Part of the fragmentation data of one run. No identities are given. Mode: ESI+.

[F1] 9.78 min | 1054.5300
146.985 25
184.076 7
599.459 11
599.499 7
625.522 7
723.455 21
723.489 31
724.420 7
724.500 7
749.514 14
750.522 7
782.474 14
782.574 100
783.577 42
784.571 18
808.582 24
809.587 15
918.549 7

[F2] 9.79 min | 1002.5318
146.984 38
226.955 8
599.518 7
603.547 9
625.518 20
626.505 8
723.499 14
737.513 6
749.506 31
750.516 16
782.499 7
782.562 20
783.540 8
796.526 7
808.584 100
809.518 13
809.589 47
810.596 25

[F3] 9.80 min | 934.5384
146.984 62
216.923 13
603.532 13
605.550 9
625.515 38
626.528 20
672.628 10
724.515 16
749.513 44
750.523 25
782.565 19
796.556 9
797.625 9
808.465 11
808.601 100
809.598 57
810.584 12
931.243 11

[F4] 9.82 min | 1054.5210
146.985 25
577.499 8
599.462 10
599.503 10
625.517 11
723.408 8
723.497 30
724.507 11
749.506 16
750.524 8
780.566 11
782.434 8
782.571 100
783.574 32
784.559 10
808.581 39
809.563 16
850.564 9

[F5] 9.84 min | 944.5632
146.984 41
165.000 3
226.952 8
603.539 11
604.545 5
625.379 3
625.521 40
626.521 16
627.528 5
749.517 44
750.516 16
751.526 5
808.588 100
809.592 48
810.590 11

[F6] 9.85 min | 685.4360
685.437 100

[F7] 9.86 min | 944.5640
146.984 41
164.996 4
216.923 4
226.947 4
278.191 6
465.242 5
603.529 11
604.509 4
604.549 8
625.517 31
626.514 16
685.439 4
749.509 40
750.516 14
751.526 4
808.588 100
809.594 42
810.604 15

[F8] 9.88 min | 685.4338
685.434 100

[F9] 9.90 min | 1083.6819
146.983 5
321.149 3
421.230 100
422.235 18
423.241 4
625.527 4
749.494 6
782.548 4
808.583 25
809.594 12
810.584 3

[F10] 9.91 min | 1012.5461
146.983 28
603.532 7
625.517 23
626.509 9
685.433 5
749.420 10
749.511 40
750.418 4
750.509 14
751.523 5
782.556 4
806.570 4
808.582 100
809.438 4
809.580 52
810.598 13
876.578 5
877.584 4

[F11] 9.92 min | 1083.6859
146.984 5
421.228 100
422.231 26
423.240 3
625.512 5
749.509 7
750.510 5
782.567 6
808.577 33
809.495 5
809.586 15
810.599 4

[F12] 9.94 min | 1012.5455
146.985 31
164.998 3
226.952 7
603.529 5
625.517 25
626.518 8
685.424 4
749.422 5
749.505 31
750.508 16
751.506 3
782.530 5
783.534 5
808.579 100
809.401 4
809.588 48
810.585 15
876.548 6

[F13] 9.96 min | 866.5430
146.985 100
164.995 10
603.523 19
604.531 8
613.518 8
625.514 48
626.513 22
738.485 9
749.508 44
750.473 11
750.519 31
782.567 9
796.603 16
797.586 9
808.587 87
809.586 35
810.589 15
866.545 12

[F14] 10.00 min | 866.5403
146.983 100
184.072 16
603.525 19
613.515 11
625.496 30
625.523 42
626.513 37
723.479 11
749.474 29
749.519 48
750.508 25
782.580 16
796.560 20
797.590 11
808.460 11
808.588 89
809.582 50
810.601 16

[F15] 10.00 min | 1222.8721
146.987 10
625.476 7
625.503 7
723.505 12
724.476 9
749.507 18
750.472 6
750.510 10
782.429 8
782.545 44
783.571 19
784.594 7
808.454 11
808.583 100
809.587 42
810.584 15
811.584 7
850.536 7

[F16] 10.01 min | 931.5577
146.984 12
625.513 7
723.498 11
749.505 20
750.459 8
782.570 40
783.513 9
783.575 16
794.509 7
796.576 21
797.591 9
808.433 9
808.581 100
809.430 15
809.585 39
810.594 8
850.535 10
866.553 14

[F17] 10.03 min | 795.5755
146.983 67
184.075 100
577.526 9
599.500 14
600.505 8
613.524 10
625.507 15
723.483 15
724.501 10
737.521 16
738.510 9
749.515 22
750.502 9
782.562 45
783.571 28
784.569 7
786.603 10
795.572 9

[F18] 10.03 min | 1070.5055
146.972 10
146.990 7
184.078 7
226.949 7
421.234 9
625.507 14
723.496 9
749.502 21
750.487 8
782.575 31
783.583 16
796.569 7
808.420 15
808.481 9
808.586 100
809.571 45
810.590 11
866.517 7

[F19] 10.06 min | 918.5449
146.985 100
164.998 10
575.459 6
577.527 15
578.522 10
599.382 5
599.500 47
600.501 25
723.497 57
724.493 25
780.554 5
781.561 12
782.421 12
782.568 100
783.569 47
784.501 6
784.575 16
808.589 7

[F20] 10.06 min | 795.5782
146.985 52
184.074 100
599.500 15
611.484 9
613.505 12
614.511 11
625.523 22
723.466 13
723.508 21
724.497 9
737.496 22
738.510 11
749.499 21
750.513 11
782.567 48
783.580 23
786.592 14
787.607 10

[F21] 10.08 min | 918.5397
146.959 7
146.984 73
467.253 6
577.513 15
578.518 7
597.462 4
599.505 54
600.494 17
723.363 10
723.493 38
724.491 24
725.500 11
780.538 8
782.390 5
782.565 100
783.573 51
784.573 12
808.577 5

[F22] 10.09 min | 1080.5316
146.985 20
421.223 5
603.534 4
625.509 5
626.523 5
749.510 22
750.508 10
751.496 5
782.557 6
783.585 3
808.436 4
808.584 100
809.587 44
810.588 9
876.581 3
877.567 6

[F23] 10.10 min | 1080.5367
146.982 21
421.185 5
421.227 12
603.542 4
625.516 15
626.507 9
749.379 5
749.504 27
750.500 13
751.525 5
782.564 12
783.567 7
808.344 6
808.573 100
809.587 56
810.570 10
811.582 5
876.554 11

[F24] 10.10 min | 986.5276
146.982 37
164.993 8
184.076 8
421.222 7
577.525 10
599.494 13
723.483 25
724.502 14
749.499 6
780.462 7
780.541 7
782.426 6
782.569 100
783.567 51
784.541 11
808.570 23
809.578 15
850.565 6

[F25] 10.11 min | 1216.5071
146.984 9
226.949 6
625.509 5
749.472 6
749.515 14
750.514 8
780.539 6
782.415 7
782.520 14
782.576 29
783.568 14
808.425 6
808.585 100
809.487 10
809.585 41
810.534 7
810.601 11
876.577 25

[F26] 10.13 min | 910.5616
146.988 13
305.967 7
577.508 7
625.531 8
723.443 8
723.486 8
749.521 14
750.516 13
782.551 43
783.565 40
786.595 7
808.322 7
808.588 100
809.463 10
809.571 49
810.531 12
810.573 12
840.457 8

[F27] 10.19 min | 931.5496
227.958 6
625.529 12
723.498 15
725.477 7
749.498 13
750.486 8
782.478 11
782.576 34
783.538 17
783.575 17
795.589 7
796.579 15
808.583 100
809.587 33
810.560 6
851.556 7
876.562 5
877.603 5

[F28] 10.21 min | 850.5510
146.983 100
164.985 5
467.251 5
577.523 28
578.524 9
597.464 4
599.397 6
599.495 49
600.500 17
723.279 4
723.379 6
723.491 56
724.498 27
780.537 10
782.441 9
782.568 100
783.567 44
784.562 14

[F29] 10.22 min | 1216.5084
104.111 4
146.976 6
625.513 8
723.497 10
749.512 11
750.510 7
782.440 6
782.544 15
783.553 21
796.520 6
808.580 100
809.586 39
810.592 11
811.574 5
876.540 11
876.574 12
877.571 8
945.536 5

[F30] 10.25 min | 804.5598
95.090 3
146.984 100
164.993 5
465.237 7
469.263 3
603.534 40
604.536 4
625.515 77
626.518 8
749.509 57
750.514 4

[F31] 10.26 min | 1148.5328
146.982 7
184.071 14
625.502 7
723.486 6
749.477 8
749.538 8
750.474 10
750.541 7
782.573 18
783.553 6
783.607 8
808.589 100
809.425 5
809.590 53
810.590 15
876.557 11
876.614 8
877.578 15

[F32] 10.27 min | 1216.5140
146.990 6
625.529 8
723.492 7
749.514 10
750.508 8
782.511 9
782.571 24
783.578 16
808.427 10
808.470 9
808.587 100
809.402 7
809.585 62
810.591 15
811.604 8
850.558 7
876.569 12
944.563 6

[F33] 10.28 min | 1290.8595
146.986 9
226.952 8
749.467 8
749.509 17
750.501 10
751.505 9
782.561 51
783.563 26
783.598 28
784.530 7
784.573 16
808.465 19
808.585 100
809.586 56
810.513 10
810.592 20
876.487 10
876.571 13

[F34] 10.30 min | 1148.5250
146.985 12
184.074 11
625.514 12
749.459 12
749.519 21
750.504 17
782.509 7
782.581 22
806.585 6
808.584 100
809.422 6
809.520 20
809.598 69
810.523 6
810.598 14
811.576 5
876.566 19
877.577 13

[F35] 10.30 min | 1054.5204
146.984 36
164.995 7
226.946 8
577.529 10
599.509 24
723.490 28
724.500 10
750.513 9
780.558 11
782.570 100
783.489 8
783.574 54
784.560 11
784.607 9
808.585 27
809.595 11
850.524 9
850.564 10

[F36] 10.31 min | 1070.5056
146.982 11
226.953 8
599.521 10
603.540 10
625.511 17
626.515 13
723.410 7
723.510 9
749.501 32
750.516 8
778.564 7
782.559 39
783.568 13
796.581 14
808.587 100
809.587 59
810.580 9
876.570 7

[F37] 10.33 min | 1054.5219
146.990 17
599.497 10
723.494 21
724.496 11
749.497 9
780.563 8
781.547 9
782.399 8
782.456 9
782.570 100
783.474 7
783.568 51
784.588 17
808.496 9
808.581 23
809.504 9
809.601 18
850.537 9

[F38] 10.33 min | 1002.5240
146.984 23
184.079 9
359.034 6
625.525 20
626.506 7
749.511 29
750.468 9
750.511 12
751.522 6
782.515 10
782.569 18
783.566 10
784.571 7
796.559 7
808.463 8
808.585 100
809.589 40
810.598 14

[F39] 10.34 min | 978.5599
474.936 5
723.512 5
749.516 12
782.460 9
782.572 43
783.382 5
783.496 7
783.571 12
784.530 5
784.589 12
808.441 7
808.586 100
809.580 33
810.564 5
810.600 8
842.507 6
850.568 5
876.570 12

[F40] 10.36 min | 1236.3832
749.499 6
782.562 22
783.565 16
808.399 9
808.499 16
808.584 100
809.441 5
809.521 16
809.589 44
810.603 20
811.593 7
834.600 6
850.564 7
876.508 9
876.561 11
876.597 10
877.513 5
877.578 15

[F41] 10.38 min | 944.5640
146.984 45
603.536 13
604.536 5
625.513 38
626.522 13
627.527 5
749.509 42
750.413 5
750.511 19
751.515 7
782.574 3
808.588 100
809.587 51
810.589 13
811.598 5

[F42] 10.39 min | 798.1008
146.984 100
164.995 10
184.075 96
226.952 10
599.498 19
613.520 23
625.521 25
626.518 10
723.495 38
737.518 32
738.486 13
749.515 31
750.505 14
782.558 34
783.581 16
786.616 13
796.511 17
796.589 46

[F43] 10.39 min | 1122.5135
146.982 8
599.486 9
721.504 6
723.488 11
749.506 9
780.562 14
782.441 7
782.570 100
783.571 44
784.528 11
784.572 17
785.593 7
808.502 10
808.585 37
809.588 22
850.555 19
851.457 9
851.578 9

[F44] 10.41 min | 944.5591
146.983 44
603.535 11
604.550 5
625.518 35
626.510 15
627.527 3
749.507 44
750.520 18
751.517 7
808.410 6
808.580 100
809.587 58
810.584 16

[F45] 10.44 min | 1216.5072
146.988 8
184.082 9
625.514 13
749.517 23
750.531 7
782.570 31
783.562 12
783.609 11
796.576 8
808.448 14
808.583 100
809.516 15
809.590 72
810.543 12
810.605 16
876.443 9
876.522 11
876.581 29

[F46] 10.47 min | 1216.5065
146.982 11
226.957 5
625.521 7
626.526 6
749.500 20
750.517 10
782.570 35
783.543 10
783.577 11
784.565 7
808.588 100
809.576 49
810.564 12
876.538 11
876.579 13
877.549 7
877.588 8
878.572 6

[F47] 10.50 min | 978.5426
137.129 6
146.984 40
226.946 10
599.510 10
603.534 8
625.450 6
625.496 22
626.516 9
723.468 10
749.374 7
749.501 26
750.499 9
782.563 23
783.572 15
808.450 15
808.580 100
809.576 36
810.588 28

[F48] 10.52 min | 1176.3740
146.985 30
184.021 9
184.073 88
599.509 10
626.531 9
723.427 10
723.495 21
724.515 11
749.502 23
760.573 10
782.572 76
783.570 39
784.530 9
784.569 10
786.603 20
808.587 100
809.587 26
810.584 15

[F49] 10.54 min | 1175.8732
184.075 33
185.075 8
749.503 9
760.585 14
780.553 9
782.408 7
782.566 100
783.500 10
783.568 36
784.557 12
786.600 19
787.606 10
796.587 8
808.582 56
809.507 12
809.572 28
810.580 16
876.584 9

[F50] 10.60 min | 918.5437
146.940 5
146.984 54
226.950 7
577.517 16
578.533 10
599.505 34
600.429 5
600.501 12
627.541 5
723.387 9
723.493 62
724.492 22
749.498 6
782.560 100
783.577 46
784.534 4
784.577 12
808.571 8

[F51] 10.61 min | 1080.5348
146.984 19
226.947 5
625.512 17
626.497 6
626.535 7
749.516 23
750.517 19
751.517 5
782.572 8
783.583 5
808.582 100
809.417 5
809.469 7
809.590 54
810.511 6
810.597 21
876.562 6
876.600 6

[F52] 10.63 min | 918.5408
146.984 67
164.995 10
577.501 11
578.496 5
599.498 29
600.495 18
723.494 48
724.426 7
724.491 14
725.505 5
782.362 6
782.420 8
782.568 100
783.453 6
783.581 50
784.576 13
808.571 10
809.586 5

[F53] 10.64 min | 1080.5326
146.985 8
421.242 4
603.525 6
625.503 7
626.512 8
749.515 21
750.471 8
750.517 10
751.509 4
782.556 7
783.523 3
808.421 6
808.580 100
809.589 53
810.562 9
810.594 14
876.568 6
877.590 6

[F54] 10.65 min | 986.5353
146.958 8
146.983 40
421.226 6
577.508 6
599.497 23
600.495 6
625.513 5
723.489 36
724.465 9
724.509 12
780.559 7
781.545 6
782.569 100
783.573 43
784.567 16
808.567 11
809.564 7
850.548 9

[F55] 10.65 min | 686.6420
138.993 4
226.955 6
325.174 4
563.915 4
616.546 18
617.573 7
686.647 100

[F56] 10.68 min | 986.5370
146.984 30
421.225 16
599.480 12
600.489 11
625.536 7
723.427 8
723.501 29
724.429 7
724.493 18
725.521 7
780.543 13
781.576 8
782.560 100
783.570 68
784.559 17
808.578 16
809.582 7
850.556 9

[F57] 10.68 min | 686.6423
226.949 4
312.213 5
321.143 4
616.501 4
616.576 17
617.567 6
686.643 100

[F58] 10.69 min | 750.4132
163.999 6
184.027 6
184.076 54
270.977 6
421.235 5
573.509 5
616.542 7
616.572 8
686.639 21
687.643 6
695.350 6
709.260 7
709.378 100
710.382 38
711.232 5
711.383 58
712.332 8
712.384 16

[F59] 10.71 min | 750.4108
146.975 8
184.072 46
185.072 5
216.915 4
226.948 7
421.214 5
617.596 5
686.645 10
693.348 7
695.353 5
709.201 6
709.390 100
710.304 5
710.385 34
711.261 5
711.384 51
712.377 13

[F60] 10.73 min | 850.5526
146.983 100
164.992 9
577.515 24
578.513 11
597.484 6
599.500 60
600.458 7
600.507 24
601.489 8
721.475 6
723.495 58
724.478 27
725.496 8
780.517 6
782.566 94
783.558 37
784.553 10
784.584 10

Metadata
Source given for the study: animalia
Instrument: maXis
Preparation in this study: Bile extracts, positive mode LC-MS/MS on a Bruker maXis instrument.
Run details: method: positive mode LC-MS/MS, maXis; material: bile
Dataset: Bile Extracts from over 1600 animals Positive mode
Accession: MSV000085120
